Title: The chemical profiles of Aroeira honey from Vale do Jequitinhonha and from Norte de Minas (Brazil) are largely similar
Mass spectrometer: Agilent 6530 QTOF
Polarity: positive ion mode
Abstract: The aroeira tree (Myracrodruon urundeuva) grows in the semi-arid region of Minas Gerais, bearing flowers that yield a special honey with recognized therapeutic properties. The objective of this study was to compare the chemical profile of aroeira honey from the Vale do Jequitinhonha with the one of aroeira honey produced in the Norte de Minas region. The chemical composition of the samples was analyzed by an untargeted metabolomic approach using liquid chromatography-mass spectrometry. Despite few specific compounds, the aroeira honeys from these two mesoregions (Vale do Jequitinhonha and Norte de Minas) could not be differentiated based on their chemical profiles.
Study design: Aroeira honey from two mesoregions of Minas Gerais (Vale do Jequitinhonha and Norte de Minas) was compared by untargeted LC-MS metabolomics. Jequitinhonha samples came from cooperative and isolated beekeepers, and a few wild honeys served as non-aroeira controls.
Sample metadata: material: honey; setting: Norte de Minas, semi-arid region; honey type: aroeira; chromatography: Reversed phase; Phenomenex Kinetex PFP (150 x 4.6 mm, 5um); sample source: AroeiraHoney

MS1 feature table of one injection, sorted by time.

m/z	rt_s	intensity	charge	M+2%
118.065	659	1.5e3	-	-
344.132	659	1.4e3	-	-
197.116	659	1.4e3	-	-
179.106	659	1.4e3	-	-
305.132	659	1.3e3	-	-
137.964	659	1.3e3	-	-
311.145	659	1.2e3	-	-
203.105	659	1.2e3	-	-
175.114	659	1.1e3	-	-
425.173	659	1.1e3	-	-
221.049	659	1.1e3	-	-
325.107	659	2.6e3	-	-
389.151	659	1.8e3	-	-
281.138	659	1.2e3	-	-
353.159	659	1.1e3	-	-
131.049	659	1.0e3	-	-
381.180	660	2.2e3	1	-
283.114	660	1.5e3	-	-
376.085	660	1.3e3	-	-
360.111	660	1.3e3	-	-
291.118	660	1.2e3	-	-
205.083	660	1.1e3	-	-
129.054	660	1.1e3	-	-
293.125	660	1.1e3	-	-
261.128	660	1.1e3	-	-
144.102	660	9.8e2	-	-
263.127	660	4.1e3	-	-
319.086	660	3.0e3	1	-
111.092	660	1.8e3	-	-
287.143	660	1.4e3	-	-
159.079	660	1.1e3	-	-
381.148	661	2.1e3	-	-
241.067	661	1.3e3	-	-
453.342	661	1.2e3	-	-
350.105	661	1.1e3	-	-
118.916	661	2.2e3	-	-
276.197	661	1.2e3	-	-
241.071	661	1.2e3	-	-
943.990	661	1.1e3	-	-
135.080	662	1.9e3	-	-
187.087	662	1.7e3	-	-
167.104	662	1.3e3	-	-
475.323	662	1.3e3	-	-
105.033	662	1.1e3	-	-
649.268	662	3.1e3	-	-
347.204	662	1.9e3	-	-
213.041	662	1.1e3	-	-
116.931	662	1.0e3	-	-
109.066	663	1.6e3	-	-
549.209	663	1.6e3	-	-
365.104	663	1.4e3	-	-
160.076	663	1.1e3	-	-
134.893	663	1.0e3	-	-
333.155	663	2.7e3	-	-
268.066	663	1.4e3	-	-
369.062	663	1.1e3	-	-
149.060	664	1.8e3	-	-
265.024	664	1.4e3	-	-
133.063	664	1.1e3	-	-
244.190	664	1.1e3	-	-
376.129	664	1.0e3	-	-
549.187	665	3.7e3	1	-
539.156	665	2.5e3	-	-
170.996	665	2.2e3	-	-
519.151	665	2.1e3	-	-
323.140	665	1.9e3	-	-
344.149	665	1.7e3	-	-
201.124	665	1.3e3	-	-
251.093	665	1.3e3	-	-
144.104	665	1.0e3	-	-
123.098	665	3.2e3	-	-
227.118	665	2.5e3	-	-
545.171	665	2.3e3	-	-
135.116	665	1.8e3	-	-
449.795	665	1.4e3	-	-
516.211	665	1.2e3	-	-
555.129	665	1.1e3	-	-
151.113	665	1.1e3	-	-
465.232	665	9.9e2	-	-
176.033	666	2.1e3	-	-
471.241	666	1.7e3	-	-
209.110	666	1.7e3	-	-
510.292	666	1.2e3	-	-
387.100	666	1.8e3	-	-
158.996	666	1.6e3	-	-
274.173	666	1.5e3	-	-
183.101	666	1.5e3	-	-
394.207	666	1.4e3	-	-
146.060	666	1.2e3	-	-
366.113	666	1.2e3	-	-
341.093	666	1.0e3	-	-
397.143	667	4.2e3	1	-
329.163	667	3.6e3	-	-
365.112	667	2.5e3	-	-
127.038	667	2.2e3	-	-
109.028	667	2.2e3	-	-
348.122	667	1.9e3	-	-
297.042	667	1.2e3	-	-
311.083	667	1.1e3	-	-
245.117	667	1.1e3	-	-
